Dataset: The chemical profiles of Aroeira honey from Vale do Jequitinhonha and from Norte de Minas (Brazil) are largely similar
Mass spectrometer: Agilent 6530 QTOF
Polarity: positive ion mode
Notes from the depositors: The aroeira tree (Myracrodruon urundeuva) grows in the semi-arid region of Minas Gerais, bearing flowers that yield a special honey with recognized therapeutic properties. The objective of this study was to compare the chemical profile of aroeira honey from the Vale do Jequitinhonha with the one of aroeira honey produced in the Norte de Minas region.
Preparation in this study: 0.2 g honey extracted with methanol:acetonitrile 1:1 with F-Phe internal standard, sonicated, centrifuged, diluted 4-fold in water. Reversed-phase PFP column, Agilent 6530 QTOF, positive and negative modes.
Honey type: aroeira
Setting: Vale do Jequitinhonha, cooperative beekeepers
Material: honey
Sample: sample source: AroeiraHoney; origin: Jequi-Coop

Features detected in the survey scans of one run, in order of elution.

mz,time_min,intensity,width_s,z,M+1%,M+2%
252.829,1.17,2.4e3,2,-,-,-
234.861,1.17,1.9e3,2,-,-,-
441.803,1.18,1.4e3,8,-,-,-
331.319,1.19,1.2e3,7,-,-,-
203.053,1.20,3.6e3,53,1,13,-
250.087,1.20,1.4e3,24,-,-,-
371.317,1.20,1.3e3,15,-,-,-
419.316,1.21,2.4e3,17,-,-,-
392.287,1.21,1.5e3,10,-,-,-
109.102,1.21,1.4e3,5,-,-,-
161.060,1.22,2.6e3,19,-,-,-
110.071,1.26,2.1e3,21,-,-,-
241.942,1.26,1.6e3,6,-,-,-
273.185,1.26,1.3e3,7,-,-,-
111.045,1.26,1.5e3,9,-,-,-
152.057,1.27,1.1e3,17,-,-,-
127.039,1.29,3.2e3,36,-,-,-
179.070,1.29,1.3e3,16,-,-,-
129.055,1.29,1.2e3,17,-,-,-
391.285,1.31,4.1e3,54,-,-,-
149.060,1.32,2.0e3,5,-,-,-
149.056,1.37,2.1e3,4,-,-,-
302.145,1.37,1.9e3,21,-,-,-
414.270,1.37,1.3e3,14,-,-,-
110.011,1.37,1.1e3,6,-,-,-
133.930,1.45,1.4e3,5,-,-,-
109.944,1.46,1.7e3,6,-,-,-
122.096,1.47,2.1e3,4,-,-,-
106.065,1.47,5.0e3,5,-,-,-
110.975,1.48,1.3e3,13,-,-,-
198.933,1.48,1.1e3,7,-,-,-
113.060,1.52,1.4e3,3,-,-,-
393.294,1.53,1.2e3,8,-,-,-
152.980,1.55,1.5e3,22,-,-,-
242.944,1.57,4.9e3,64,-,-,-
297.240,1.59,1.1e3,7,-,-,-
198.930,1.63,1.2e3,18,-,-,-
381.145,1.64,2.7e3,54,-,-,-
126.968,1.64,1.2e3,5,-,-,-
133.928,1.65,2.0e3,30,-,-,-
141.001,1.71,1.1e3,22,-,-,-
118.087,1.75,2.6e3,53,-,-,-
250.085,1.77,1.2e3,12,-,-,-
104.009,1.78,1.4e3,13,-,-,-
371.317,1.78,1.2e3,34,-,-,-
109.944,1.79,2.1e3,3,-,-,-
393.297,1.79,1.7e3,17,1,33,-
125.928,1.79,1.4e3,3,-,-,-
111.044,1.79,1.2e3,11,-,-,-
255.268,1.79,1.2e3,10,-,-,-
107.085,1.79,1.1e3,3,-,-,-
122.096,1.80,3.4e3,3,1,12,-
315.158,1.80,1.6e3,6,-,-,-
923.014,1.80,5.1e3,17,-,-,-
138.964,1.80,3.0e3,48,-,-,-
213.184,1.80,1.1e3,6,-,-,-
121.029,1.81,3.4e3,11,-,-,-
279.160,1.81,2.1e3,54,1,25,19
127.073,1.81,1.2e3,13,-,-,-
241.945,1.83,2.0e3,43,-,-,-
140.958,1.83,2.0e3,21,-,-,-
106.972,1.84,1.1e3,6,-,-,-
142.907,1.85,1.3e3,52,-,-,-
166.958,1.86,1.4e3,5,-,-,-
137.964,1.87,1.2e3,17,-,-,-
273.185,1.88,1.2e3,12,-,-,-
110.071,1.90,2.1e3,26,-,-,-
297.240,1.90,1.4e3,16,-,-,-
179.069,1.90,1.4e3,13,-,-,-
141.003,1.90,1.3e3,21,-,-,-
167.034,1.91,1.8e3,18,-,-,-
105.034,1.91,1.1e3,6,-,-,-
122.967,1.94,1.5e3,7,-,-,-
122.055,1.96,1.3e3,6,-,-,-
441.803,1.96,1.3e3,31,-,-,-
134.942,1.96,1.5e3,8,-,-,-
329.172,1.97,1.2e3,17,-,-,-
240.942,1.98,2.1e3,63,-,-,-
122.969,1.99,1.7e3,13,-,-,-
118.919,2.00,3.9e3,46,-,-,-
152.903,2.02,1.8e3,36,-,-,-
124.896,2.02,1.1e3,10,-,-,-
116.931,2.04,1.5e3,7,-,-,-
122.967,2.04,1.1e3,4,-,-,-
250.087,2.04,1.1e3,12,-,-,-
146.959,2.07,4.4e3,5,-,-,-
166.959,2.07,4.2e3,5,1,20,-
116.995,2.07,1.7e3,7,-,-,-
118.993,2.07,1.6e3,6,-,-,-
162.905,2.07,1.4e3,5,-,-,-
185.910,2.07,1.1e3,4,-,-,-
249.046,2.08,2.7e3,5,-,-,-
104.941,2.08,1.6e3,5,-,-,-
205.930,2.08,1.4e3,4,-,-,-
231.035,2.08,1.4e3,4,-,-,-
143.056,2.09,4.4e3,3,-,-,-
214.914,2.09,3.1e3,4,-,-,-
175.932,2.09,3.0e3,3,-,-,-
110.960,2.09,3.0e3,2,-,-,-
234.934,2.09,2.9e3,3,-,-,-
